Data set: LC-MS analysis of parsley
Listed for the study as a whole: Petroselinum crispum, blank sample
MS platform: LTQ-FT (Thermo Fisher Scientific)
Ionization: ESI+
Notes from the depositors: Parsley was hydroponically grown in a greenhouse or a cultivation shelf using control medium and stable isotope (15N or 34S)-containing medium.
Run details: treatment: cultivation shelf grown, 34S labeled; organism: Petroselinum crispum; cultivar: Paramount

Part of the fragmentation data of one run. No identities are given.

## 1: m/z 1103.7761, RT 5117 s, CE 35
(398.9681,72)
(757.9761,94)
(867.8657,59)
(874.6469,84)
(917.3052,78)
(958.9348,91)
(974.4441,83)
(1004.8544,93)
(1043.6581,100)
(1085.3120,84)

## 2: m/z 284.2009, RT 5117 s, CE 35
(148.0637,44)
(160.0438,22)
(172.0809,40)
(186.0775,100)
(199.1207,18)
(200.0812,52)
(214.1347,30)
(242.2130,61)
(255.2127,19)
(256.1953,34)

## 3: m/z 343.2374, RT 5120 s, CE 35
(172.0721,11)
(186.0436,30)
(193.1549,14)
(200.0621,17)
(205.0557,33)
(243.0912,34)
(245.1899,16)
(272.2345,12)
(284.2276,100)
(326.3373,24)

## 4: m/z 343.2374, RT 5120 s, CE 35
(172.1482,17)
(186.0463,35)
(200.0313,18)
(205.0913,39)
(243.1411,41)
(244.1263,22)
(245.1800,20)
(284.2375,100)
(285.2334,39)
(326.3212,29)

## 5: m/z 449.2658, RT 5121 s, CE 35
(168.9102,7)
(256.1381,6)
(264.0942,5)
(272.2488,8)
(300.3060,100)
(318.3359,8)
(337.3350,69)
(338.3502,76)
(431.2672,40)
(432.2104,40)

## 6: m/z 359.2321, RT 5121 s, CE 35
(193.1228,30)
(243.2036,4)
(259.2504,5)
(276.0947,6)
(300.2242,21)
(314.2701,15)
(324.1545,8)
(331.3436,28)
(342.3369,100)

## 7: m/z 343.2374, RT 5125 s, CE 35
(172.1104,13)
(186.0409,28)
(193.0468,13)
(200.1063,13)
(205.0960,32)
(243.0800,38)
(245.1722,19)
(272.2186,14)
(284.2363,100)
(326.3561,28)

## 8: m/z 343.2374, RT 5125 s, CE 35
(186.0788,30)
(193.0951,13)
(200.0887,16)
(205.0444,32)
(243.1490,37)
(244.1478,18)
(245.1025,21)
(284.2095,100)
(285.2493,37)
(326.2950,23)

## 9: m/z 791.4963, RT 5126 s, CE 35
(389.2209,20)
(435.4535,14)
(495.7554,15)
(548.5101,60)
(549.4064,22)
(611.8068,17)
(710.7141,19)
(731.7524,14)
(773.2855,100)
(773.9108,23)

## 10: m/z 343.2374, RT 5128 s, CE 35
(172.0338,15)
(186.0483,29)
(200.1886,16)
(205.0991,33)
(243.1181,42)
(244.1604,18)
(245.1454,19)
(284.2186,100)
(285.3213,29)
(326.3026,30)

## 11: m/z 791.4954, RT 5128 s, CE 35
(372.3163,13)
(443.1350,15)
(548.4787,80)
(549.4285,46)
(591.5808,15)
(620.5803,27)
(705.4836,23)
(755.9055,17)
(772.6464,55)
(773.5226,100)

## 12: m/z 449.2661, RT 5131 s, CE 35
(283.2600,10)
(300.2238,13)
(338.3134,15)
(353.2675,11)
(380.4613,19)
(381.3434,45)
(395.2982,100)
(402.3254,11)
(423.4564,15)
(433.3751,59)

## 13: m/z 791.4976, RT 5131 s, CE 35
(548.4501,33)
(549.6530,24)
(591.4289,11)
(595.0334,16)
(666.1797,16)
(673.5589,13)
(678.8393,14)
(731.7024,11)
(745.5184,14)
(773.4081,100)

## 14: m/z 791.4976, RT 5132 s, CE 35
(549.3453,51)
(550.5185,49)
(641.8030,48)
(646.0648,40)
(689.4111,37)
(745.9086,50)
(746.6210,38)
(748.4780,79)
(773.6903,76)
(774.7398,100)

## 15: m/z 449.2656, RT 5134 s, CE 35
(169.0218,7)
(245.2490,6)
(263.2917,5)
(337.3343,100)
(431.2389,31)

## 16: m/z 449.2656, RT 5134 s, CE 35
(300.2784,12)
(366.3124,12)
(380.3055,22)
(381.3401,51)
(395.4433,100)
(402.4358,11)
(407.3519,12)
(420.3469,16)
(423.4420,17)
(433.3777,61)

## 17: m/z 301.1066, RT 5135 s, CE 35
(233.0549,100)

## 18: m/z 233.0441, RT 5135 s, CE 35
(172.9933,100)
(189.0837,4)
(205.0288,16)
(218.0129,80)

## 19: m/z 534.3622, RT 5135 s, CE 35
(184.0728,28)
(355.3134,53)
(402.4062,15)
(403.4348,26)
(433.4564,48)
(434.4860,76)
(499.2906,100)
(515.5599,31)
(516.5008,62)
(517.3156,13)

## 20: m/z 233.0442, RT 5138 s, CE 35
(172.9712,100)
(189.0406,4)
(205.1118,17)
(217.9656,88)

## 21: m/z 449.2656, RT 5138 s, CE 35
(168.9388,8)
(245.2437,7)
(263.2255,6)
(337.3588,100)
(431.1541,49)

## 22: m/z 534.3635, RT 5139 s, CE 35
(184.1180,23)
(355.1937,40)
(433.3614,100)
(434.4097,86)
(436.4131,14)
(473.3478,13)
(499.3014,96)
(515.4440,20)
(516.5247,62)
(517.2208,28)

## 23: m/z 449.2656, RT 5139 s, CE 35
(283.1377,12)
(300.2890,18)
(338.3683,16)
(339.3167,12)
(380.3322,20)
(381.3097,53)
(395.3081,100)
(420.3587,13)
(423.5012,16)
(433.3624,66)

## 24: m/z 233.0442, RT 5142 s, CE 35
(173.0261,100)
(189.1683,5)
(205.0204,16)
(217.9912,85)

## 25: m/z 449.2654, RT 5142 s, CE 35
(169.0150,6)
(245.1930,5)
(263.3218,6)
(337.3535,100)
(431.2214,39)

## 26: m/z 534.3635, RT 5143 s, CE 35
(184.1086,7)
(343.4082,9)
(355.2631,35)
(402.2911,8)
(403.2819,9)
(433.3880,100)
(434.3712,77)
(499.2824,69)
(515.4992,12)
(516.6517,54)

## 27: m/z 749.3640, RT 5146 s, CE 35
(506.4177,68)
(507.4209,46)
(545.3374,27)
(620.6171,20)
(665.8548,26)
(688.8259,32)
(705.8724,44)
(730.6030,58)
(731.5978,100)
(732.5497,25)

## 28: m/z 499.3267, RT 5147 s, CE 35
(245.2764,10)
(305.2927,7)
(315.2314,8)
(335.3298,7)
(337.3790,100)
(353.2975,11)
(371.2932,17)
(445.3542,29)
(463.3658,25)
(481.2331,43)

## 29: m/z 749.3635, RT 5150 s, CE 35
(506.4825,100)
(507.4800,28)
(517.1057,25)
(518.2768,20)
(535.4733,19)
(572.1434,21)
(705.6964,25)
(730.5934,73)
(731.5192,46)
(732.7582,21)

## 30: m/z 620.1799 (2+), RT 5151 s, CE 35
(368.2159,45)
(402.0398,37)
(436.0616,62)
(470.0611,100)
(585.4326,5)
(586.0717,5)

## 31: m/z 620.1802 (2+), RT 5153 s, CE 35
(368.1034,45)
(402.0523,34)
(436.0895,55)
(470.0927,100)
(585.8936,10)

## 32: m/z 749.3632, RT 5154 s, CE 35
(503.1914,25)
(506.4898,100)
(507.5607,25)
(517.2313,29)
(518.2897,38)
(545.5526,42)
(551.5385,26)
(691.8413,27)
(730.5370,52)
(731.5258,83)

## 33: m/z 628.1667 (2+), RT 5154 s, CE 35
(233.0752,31)
(375.9937,50)
(409.9932,58)
(443.8906,67)
(477.4501,39)
(478.1320,100)
(486.4812,32)
(593.8594,27)
(819.1533,33)
(887.1151,60)

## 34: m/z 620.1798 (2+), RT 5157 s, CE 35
(368.1151,46)
(402.0284,35)
(436.0303,57)
(470.0870,100)
(585.7780,9)

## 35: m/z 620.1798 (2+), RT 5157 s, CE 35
(368.2432,36)
(402.1844,32)
(436.2944,58)
(470.2142,100)
(585.8047,7)

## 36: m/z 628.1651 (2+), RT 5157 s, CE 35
(233.0352,22)
(375.9188,47)
(410.0734,28)
(444.1450,40)
(477.4256,31)
(478.0945,100)
(486.2249,20)
(593.7253,28)
(819.0895,29)
(887.0925,48)

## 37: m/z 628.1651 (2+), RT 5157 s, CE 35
(233.0587,23)
(376.1754,37)
(409.9856,30)
(443.9626,44)
(477.9927,100)
(478.6211,22)
(486.5657,24)
(593.3658,27)
(819.1087,26)
(887.0813,49)

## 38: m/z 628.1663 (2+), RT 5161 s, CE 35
(233.0588,17)
(301.0959,14)
(375.9313,33)
(409.8814,31)
(443.8856,44)
(477.8901,100)
(486.7945,21)
(593.7259,21)
(819.1469,24)
(887.0645,41)

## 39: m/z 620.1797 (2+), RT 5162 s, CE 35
(368.1011,26)
(368.7263,7)
(402.1588,29)
(436.2466,59)
(470.2203,100)
(586.0222,5)

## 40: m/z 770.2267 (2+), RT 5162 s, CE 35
(339.1713,44)
(340.3629,33)
(441.4917,28)
(477.6041,28)
(479.6727,25)
(519.2673,49)
(575.0844,26)
(667.3583,27)
(751.7763,100)
(752.5934,58)

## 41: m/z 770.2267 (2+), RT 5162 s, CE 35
(295.9776,17)
(307.8500,29)
(316.2738,16)
(346.2817,18)
(620.2115,59)
(641.2521,21)
(647.2452,20)
(710.5612,19)
(724.1619,17)
(752.4440,100)

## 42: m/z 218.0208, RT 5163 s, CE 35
(162.0038,21)
(189.9860,100)

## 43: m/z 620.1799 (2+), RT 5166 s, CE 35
(368.2333,41)
(402.0673,31)
(402.7083,8)
(436.0372,46)
(436.7303,12)
(470.2302,100)
(586.2216,9)

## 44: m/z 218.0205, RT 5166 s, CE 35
(161.9843,22)
(189.9652,100)

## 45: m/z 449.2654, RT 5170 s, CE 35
(168.9395,5)
(245.3080,4)
(337.3308,100)
(431.1259,44)

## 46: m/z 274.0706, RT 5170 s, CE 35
(129.8422,18)
(176.9634,23)
(218.1093,16)
(228.0563,32)
(233.0611,21)
(238.1611,18)
(246.2200,74)
(253.2795,16)
(255.1910,100)
(256.2148,92)

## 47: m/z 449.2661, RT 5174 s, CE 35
(169.0313,8)
(263.3275,6)
(337.3028,100)
(430.4904,10)
(431.3138,39)

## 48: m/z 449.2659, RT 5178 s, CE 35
(168.9202,7)
(263.2661,6)
(337.3167,100)
(430.3780,8)
(431.2564,36)

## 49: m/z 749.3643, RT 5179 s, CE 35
(372.4232,26)
(506.3447,96)
(541.5923,24)
(545.5695,52)
(602.5074,50)
(672.7022,29)
(712.8289,35)
(730.6260,100)
(731.3898,30)
(732.0495,71)

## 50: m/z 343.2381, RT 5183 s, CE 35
(172.0860,13)
(186.0420,27)
(200.1314,15)
(205.0947,21)
(243.1203,43)
(245.1308,21)
(284.2241,100)
(324.2846,22)
(325.3001,51)
(326.2418,34)

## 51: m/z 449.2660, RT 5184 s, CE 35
(169.0982,10)
(300.2004,100)
(318.1797,9)
(337.2967,39)
(372.2845,25)
(373.3643,17)
(400.2451,9)
(417.3341,11)
(431.3210,38)
(432.2799,56)

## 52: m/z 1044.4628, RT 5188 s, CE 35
(602.7886,14)
(603.4115,49)
(621.4416,12)
(732.4422,23)
(750.3959,37)
(879.4225,33)
(897.5504,60)
(915.4382,22)
(1025.4578,26)
(1026.5068,100)

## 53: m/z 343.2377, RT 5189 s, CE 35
(172.1259,14)
(186.1470,37)
(200.1147,15)
(205.1141,24)
(243.1596,46)
(245.2049,26)
(272.2419,13)
(284.2878,100)
(325.4004,47)
(326.3079,34)

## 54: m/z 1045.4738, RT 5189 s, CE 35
(406.2462,11)
(603.3434,54)
(621.2949,17)
(732.4100,17)
(750.3958,49)
(879.4432,24)
(897.4410,62)
(915.4290,23)
(1026.5309,100)
(1027.5446,18)

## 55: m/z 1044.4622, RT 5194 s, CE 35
(477.3045,12)
(603.4668,48)
(621.2792,20)
(732.5188,18)
(750.4230,36)
(879.4830,28)
(897.4490,66)
(915.3248,19)
(1025.5845,27)
(1026.5471,100)

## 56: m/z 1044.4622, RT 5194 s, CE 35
(406.3120,13)
(603.4272,51)
(621.2748,20)
(732.4478,17)
(750.3029,50)
(879.4615,26)
(897.4945,61)
(915.4177,23)
(1026.4993,100)
(1027.5968,15)

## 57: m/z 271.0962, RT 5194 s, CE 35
(202.9955,100)

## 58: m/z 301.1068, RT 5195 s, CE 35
(233.0405,100)

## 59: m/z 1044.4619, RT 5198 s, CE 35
(603.3910,54)
(621.3799,15)
(732.4866,19)
(750.4224,50)
(879.5217,29)
(896.6979,23)
(897.5619,58)
(915.5448,23)
(1025.6666,28)
(1026.5332,100)

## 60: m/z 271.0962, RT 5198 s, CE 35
(203.0164,100)
